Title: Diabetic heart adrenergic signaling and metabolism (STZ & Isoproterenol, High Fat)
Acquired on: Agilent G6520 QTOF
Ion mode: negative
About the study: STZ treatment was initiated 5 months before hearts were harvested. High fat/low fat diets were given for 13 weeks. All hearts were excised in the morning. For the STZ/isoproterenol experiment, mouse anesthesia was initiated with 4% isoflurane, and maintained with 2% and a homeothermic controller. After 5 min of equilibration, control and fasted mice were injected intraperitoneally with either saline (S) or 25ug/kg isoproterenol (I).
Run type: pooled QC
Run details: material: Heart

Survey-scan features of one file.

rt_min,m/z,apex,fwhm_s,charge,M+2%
24.68,172.514,3.0e3,14,-,-
24.68,338.475,3.0e3,15,1,-
24.68,382.084,2.7e3,16,1,-
24.68,581.974,2.2e3,11,1,-
24.68,599.985,1.8e3,11,1,-
24.68,293.877,1.4e3,33,-,-
24.68,506.008,1.2e3,12,-,-
24.68,347.031,1.0e3,31,-,-
24.68,677.961,1.0e3,12,-,-
24.68,442.048,8.5e2,10,-,-
24.69,290.483,3.8e3,14,2,-
24.69,346.040,3.4e3,14,-,-
24.69,500.001,3.3e3,13,1,18
24.69,206.057,2.6e3,14,-,-
24.69,299.488,2.5e3,15,-,-
24.69,266.076,1.8e3,17,-,-
24.69,251.495,1.6e3,10,-,-
24.69,114.996,1.2e3,13,-,-
24.69,250.047,1.1e3,8,-,-
24.71,504.001,1.0e3,9,-,-
24.71,107.029,8.7e2,8,-,-
24.71,925.106,8.5e2,9,-,-
24.73,312.485,1.6e3,14,-,-
24.73,342.469,1.2e3,11,-,-
24.73,562.002,1.0e3,12,-,-
24.74,625.980,9.3e2,10,-,-
24.74,314.889,9.2e2,10,-,-
24.76,377.462,1.2e3,17,-,-
24.76,329.471,9.7e2,15,-,-
24.76,456.812,8.4e2,32,-,-
24.76,1112.955,8.1e2,8,-,-
24.78,260.909,1.2e3,8,-,-
24.79,330.901,8.3e2,10,-,-
24.84,156.936,1.7e3,56,-,-
24.89,287.898,1.4e3,93,-,-
24.96,380.888,8.7e2,62,-,-
24.96,230.903,8.6e2,59,-,-
24.97,196.894,1.3e3,18,-,-
24.99,214.903,2.1e3,153,-,-
25.01,256.222,8.4e2,13,-,-
